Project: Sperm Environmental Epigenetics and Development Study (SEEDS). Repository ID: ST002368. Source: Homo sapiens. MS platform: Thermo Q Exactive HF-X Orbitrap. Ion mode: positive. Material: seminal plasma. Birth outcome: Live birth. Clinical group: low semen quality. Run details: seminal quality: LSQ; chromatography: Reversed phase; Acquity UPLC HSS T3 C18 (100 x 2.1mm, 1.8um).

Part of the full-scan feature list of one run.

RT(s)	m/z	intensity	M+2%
540	163.0606	1.8e6	-
540	191.1043	1.3e6	-
540	181.0711	1.1e6	-
541	273.1847	2.1e7	-
541	255.1742	1.0e7	-
541	425.1620	7.1e6	-
541	334.1224	6.7e6	-
541	407.1516	5.7e6	-
541	91.0543	4.9e6	-
541	291.1953	4.9e6	-
541	219.1380	4.7e6	-
541	131.0856	4.6e6	-
541	171.1168	4.5e6	-
541	263.2004	4.2e6	-
541	145.1013	4.0e6	-
541	217.1223	3.8e6	-
541	95.0856	3.6e6	-
541	81.0699	3.1e6	-
541	420.2379	3.1e6	-
541	105.0700	2.9e6	-
541	257.1358	2.7e6	-
541	193.1221	2.1e6	-
541	133.1013	1.9e6	-
541	94.0414	1.5e6	-
541	93.0699	1.4e6	-
541	121.1012	1.3e6	-
541	189.0375	1.2e6	-
541	145.0497	1.1e6	-
541	167.1067	9.6e5	-
541	109.0649	8.4e5	-
543	452.3006	1.2e7	-
543	488.2756	3.3e6	-
543	695.8933	1.8e6	-
543	538.3016	1.7e6	-
543	696.1441	1.6e6	-
543	161.0962	1.2e6	-
543	107.0856	1.0e6	-
543	552.3171	1.0e6	-
544	444.2381	1.3e6	-
546	217.1435	4.6e6	-
546	449.3011	2.9e6	-
546	203.1278	2.2e6	-
546	125.0963	1.7e6	-
546	300.2169	1.7e6	-
546	826.4081	1.2e6	-
546	197.0108	1.1e6	-
546	435.3219	9.5e5	-
546	157.1225	8.6e5	-
547	163.9767	2.3e7	-
547	166.9849	1.9e7	-
547	134.9965	7.3e6	-
547	162.9893	3.3e6	-
547	741.3591	2.8e6	-
547	472.2674	2.3e6	-
547	83.0856	2.0e6	-
547	101.0962	1.6e6	-
547	741.1083	1.5e6	-
547	594.7962	1.3e6	-
547	595.5496	8.9e5	-
549	196.0030	1.9e7	-
549	132.9584	1.5e7	-
549	696.3958	8.3e5	-
550	435.2490	4.1e6	-
550	245.1536	2.0e6	-
550	553.3489	1.4e6	-
552	345.1671	1.1e7	-
552	305.1746	8.5e6	-
552	394.2223	2.4e6	-
553	134.9965	6.6e6	-
553	472.2808	4.1e6	-
553	462.2489	1.0e6	-
555	411.2054	1.5e7	-
555	283.2056	1.1e7	-
555	456.2415	8.9e6	-
555	261.1849	5.1e6	-
555	91.0543	3.7e6	-
555	145.1013	2.8e6	-
555	131.0857	2.6e6	-
555	105.0700	2.5e6	-
555	159.1170	1.8e6	-
555	107.0856	1.5e6	-
555	259.1693	1.5e6	-
555	235.1305	1.4e6	-
556	109.1013	1.8e7	-
556	310.2012	1.2e7	-
556	389.1934	5.9e6	-
556	155.1067	5.0e6	-
556	349.2008	2.7e6	-
556	213.1097	2.6e6	-
556	172.1333	1.8e6	-
556	119.0857	1.5e6	-
556	261.0631	1.5e6	-
556	190.1438	1.3e6	-
556	405.1885	9.9e5	-
556	281.0862	9.0e5	-
558	187.1330	2.2e7	-
558	243.0904	6.6e6	-
558	259.0626	4.1e6	-
558	217.0472	3.9e6	-
558	474.2964	3.7e6	-
558	173.1173	3.2e6	-
558	331.1902	2.6e6	-
558	163.0391	2.3e6	-
558	237.1097	2.0e6	-
558	258.0549	1.9e6	-
558	127.1119	1.9e6	-
558	290.0810	1.8e6	-
558	313.1797	1.7e6	-
558	432.2146	1.6e6	-
558	137.0962	1.5e6	-
558	209.1148	1.4e6	-
559	163.9767	2.1e7	-
559	488.2757	1.5e6	-
559	661.0748	1.1e6	-
559	165.0609	1.1e6	-
561	407.1740	1.5e7	-
561	785.4196	1.5e7	-
561	347.1827	9.8e6	-
561	307.1902	7.3e6	-
561	423.1465	5.9e6	-
561	289.1797	5.4e6	-
561	413.1909	4.6e6	-
561	271.1691	3.9e6	-
561	273.1847	3.7e6	-
561	243.1743	3.0e6	-
561	255.1742	2.7e6	-
561	290.1729	2.5e6	-
561	225.1638	2.5e6	-
561	393.2247	2.4e6	-
561	163.0754	1.8e6	-
561	185.0574	1.3e6	-
561	595.0470	1.2e6	-
562	366.2274	7.3e6	-
562	452.3007	2.2e6	-
562	482.3114	1.7e6	-
563	118.9791	1.7e7	-
563	151.0053	1.4e7	-
563	444.2381	1.3e7	-
563	364.2117	7.4e6	-
563	233.1698	7.2e6	-
565	450.2850	2.0e7	-
565	247.1728	1.7e7	-
565	134.9966	7.3e6	-
565	472.2673	2.2e6	-
565	416.2101	1.9e6	-
565	415.2640	1.5e6	-
565	811.6615	1.4e6	-
565	649.3293	1.2e6	-
565	406.2586	1.0e6	-
566	496.2696	7.4e6	-
566	811.4105	1.7e6	-
566	649.5302	1.4e6	-
566	385.2196	1.1e6	-
566	649.7313	9.1e5	-
566	649.9327	8.6e5	-
568	438.2488	6.2e6	-
568	436.2331	5.9e6	-
568	414.1942	1.9e6	-
568	649.1288	9.4e5	-
569	232.1620	1.1e7	-
569	807.7916	6.2e6	-
569	807.5910	5.6e6	-
569	807.9921	5.1e6	-
569	808.1924	3.1e6	-
569	807.3908	2.6e6	-
571	465.3325	2.2e7	-
571	491.3229	6.3e6	-
571	196.1207	4.1e6	-
571	439.2328	2.6e6	-
572	287.2004	2.2e7	-
572	273.1848	2.0e7	-
572	289.1797	2.0e7	-
572	189.0911	2.0e7	-
572	271.1692	1.8e7	-
572	775.3947	1.7e7	-
572	269.1899	1.7e7	-
572	213.1274	1.6e7	-
572	263.2005	1.5e7	-
572	91.0543	1.4e7	-
572	255.1743	1.4e7	-
572	423.1465	1.3e7	48
572	131.0857	1.3e7	-
572	243.1744	1.3e7	-
572	145.1013	1.1e7	-
572	95.0856	1.0e7	-
572	97.8005	9.2e6	-
572	201.1274	9.0e6	-
572	105.0700	9.0e6	-
572	225.1638	8.9e6	-
572	129.0700	8.8e6	-
572	404.1281	8.4e6	-
572	185.1326	8.3e6	-
572	207.1016	8.2e6	-
572	347.2217	8.2e6	-
572	171.1169	8.1e6	-
572	187.1119	8.0e6	-
572	161.0962	8.0e6	-
572	149.0963	7.6e6	-
572	169.1012	7.3e6	-
572	173.0962	7.2e6	-
572	217.1224	7.2e6	-
572	87.8025	7.1e6	-
572	203.1067	6.9e6	-
572	215.1067	6.8e6	-
572	227.1794	6.8e6	-
572	143.0857	6.7e6	-
572	253.1586	6.7e6	-
572	117.0700	6.6e6	-
572	157.1013	6.5e6	-
572	407.1828	6.5e6	-
572	119.0857	6.4e6	-
572	233.1173	6.3e6	-
572	159.1169	6.3e6	-
572	199.1118	6.2e6	-
572	128.0622	6.2e6	-
572	307.1903	6.1e6	-
572	155.0856	6.0e6	-
572	413.1910	5.9e6	-
572	245.1900	5.8e6	-
572	185.0962	5.7e6	-
572	405.1364	5.7e6	-
572	171.0805	5.7e6	-
572	219.1016	5.7e6	-
572	201.0910	5.4e6	-
572	205.1224	5.4e6	-
572	97.8015	5.3e6	-
572	195.1169	5.3e6	-
572	251.1794	5.3e6	-
572	191.1067	5.0e6	-
572	175.1118	5.0e6	-
572	159.0806	4.9e6	-
572	305.2111	4.7e6	-
572	147.0806	4.7e6	-
572	94.0414	4.7e6	-
572	145.0649	4.6e6	-
572	167.1067	4.5e6	-
572	219.1380	4.5e6	-
572	133.1013	4.4e6	-
572	121.1013	4.4e6	-
572	237.1638	4.3e6	-
572	183.1170	4.2e6	-
572	81.0700	4.2e6	-
572	107.0492	4.1e6	-
572	135.0805	3.9e6	-
572	189.1275	3.9e6	-
572	115.0543	3.8e6	-
572	141.0700	3.7e6	-
572	229.1223	3.7e6	-
572	133.0649	3.7e6	-
572	291.1954	3.5e6	-
572	107.0856	3.5e6	-
572	123.0805	3.4e6	-
572	121.0649	3.4e6	-
572	147.1169	3.2e6	-
572	93.0700	3.2e6	-
572	207.1380	3.1e6	-
572	257.1535	3.1e6	-
572	215.1431	3.1e6	-
572	109.0649	3.0e6	-
572	173.1326	2.9e6	-
572	370.1901	2.8e6	-
572	221.1172	2.8e6	-
572	163.1119	2.7e6	-
572	233.1536	2.5e6	-
572	427.1423	2.5e6	-
572	422.1387	2.5e6	-
572	179.1066	2.4e6	-
572	161.1326	2.4e6	-
572	427.1611	2.4e6	-
572	235.1329	2.3e6	-
572	395.1810	2.3e6	-
572	422.1490	1.8e6	-
572	221.1536	1.8e6	-
572	436.1543	1.7e6	-
572	251.1275	1.7e6	-
572	153.0701	1.6e6	-
572	437.2366	1.6e6	-
572	410.2534	1.5e6	-
572	383.2040	1.4e6	-
572	135.1170	1.4e6	-
572	95.0492	1.3e6	-
572	137.0962	1.2e6	-
572	111.0806	1.2e6	-
572	97.0649	1.0e6	-
572	85.0649	1.0e6	-
573	551.3332	3.0e6	-
574	134.1176	1.1e7	-
574	247.1693	3.3e6	-
576	395.2311	4.1e6	-
576	415.2067	2.8e6	-
576	271.2056	2.7e6	-
576	165.0895	1.2e6	-
576	174.0322	8.2e5	-
577	233.1698	3.5e6	-
577	371.1829	2.8e6	-
577	159.0133	8.8e5	-
579	247.1729	7.2e6	-
579	307.1904	2.7e6	-
579	365.1934	2.3e6	-
579	164.9804	1.1e6	-
580	280.1781	2.3e6	-
580	191.1044	1.9e6	-
580	135.0330	1.0e6	-
582	421.2220	2.4e7	-
582	461.2147	1.5e7	-
582	403.2115	1.4e7	-
582	385.2009	5.7e6	-
582	155.1068	1.8e6	-
582	477.1798	1.7e6	-
582	475.1416	1.5e6	-
582	237.1097	1.3e6	-
582	719.8614	1.1e6	-
583	463.3167	9.8e6	-
583	863.8325	5.1e6	-
583	864.0332	4.3e6	-
583	864.2339	3.9e6	-
583	863.6320	3.7e6	-
583	367.1904	2.1e6	-
583	863.4312	2.1e6	-
583	443.2043	1.1e6	-
583	554.3330	1.0e6	-
583	720.0282	1.0e6	-
583	357.2060	9.7e5	-
583	339.1954	9.0e5	-
583	88.9685	8.6e5	-
585	470.2538	4.5e6	-
585	552.3172	2.8e6	-
585	223.1441	1.8e6	-
585	375.2150	8.8e5	-
586	273.1847	2.3e7	-
586	409.1896	1.7e7	-
586	281.1898	1.4e7	-
586	255.1742	7.3e6	-
586	415.2066	5.5e6	-
586	425.1619	5.1e6	-
586	263.2004	4.8e6	-
586	407.1516	3.8e6	-
586	131.0856	3.7e6	-
586	91.0543	3.7e6	-
586	291.1953	3.6e6	-
586	205.1223	3.6e6	-
586	465.3323	3.6e6	-
586	219.1380	3.5e6	-
586	81.0699	3.2e6	-
586	203.1066	3.1e6	-
586	95.0856	3.1e6	-
586	217.1223	3.0e6	-
586	129.0700	3.0e6	-
586	145.1013	2.9e6	-
586	171.1168	2.8e6	-
586	864.4346	2.8e6	-
586	98.3044	2.4e6	-
586	157.1013	2.4e6	-
586	261.1848	2.4e6	-
586	201.1274	2.3e6	-
586	117.0699	2.3e6	-
586	105.0700	2.3e6	-
586	427.1623	2.1e6	-
586	185.0961	2.1e6	-
586	185.1325	1.8e6	-
586	143.0856	1.8e6	-
586	271.2055	1.6e6	-
586	257.1534	1.6e6	-
586	128.0621	1.4e6	-
586	119.0856	1.4e6	-
586	231.1380	1.1e6	-
586	133.1013	1.1e6	-
586	183.0993	1.0e6	-
586	213.1274	9.7e5	-
586	181.1223	9.5e5	-
586	173.0961	9.0e5	-
586	193.1222	9.0e5	-
586	271.1692	8.9e5	-
588	351.2165	1.5e7	-
588	333.2059	1.2e7	-
588	315.1954	1.0e7	-
588	486.2828	8.7e6	-
588	488.2984	5.6e6	-
588	297.1849	5.0e6	-
588	407.1742	2.6e6	-
588	209.1148	2.2e6	-
588	423.1465	9.7e5	-
588	406.2587	9.2e5	-
589	238.1414	3.9e6	-
589	223.0941	1.1e6	-
591	472.2697	2.2e7	-
591	321.1672	7.6e6	-
591	263.1642	5.8e6	-
591	245.1537	3.1e6	-
591	380.2432	2.5e6	-
591	358.2587	2.2e6	-
591	83.0216	1.1e6	-
594	118.9791	1.9e7	-
594	132.9584	1.4e7	-
594	509.3338	6.4e6	-
594	381.2829	1.6e6	-
594	116.9840	1.4e6	-
594	516.2962	1.3e6	-
594	165.9851	1.2e6	-
594	191.9720	1.0e6	-
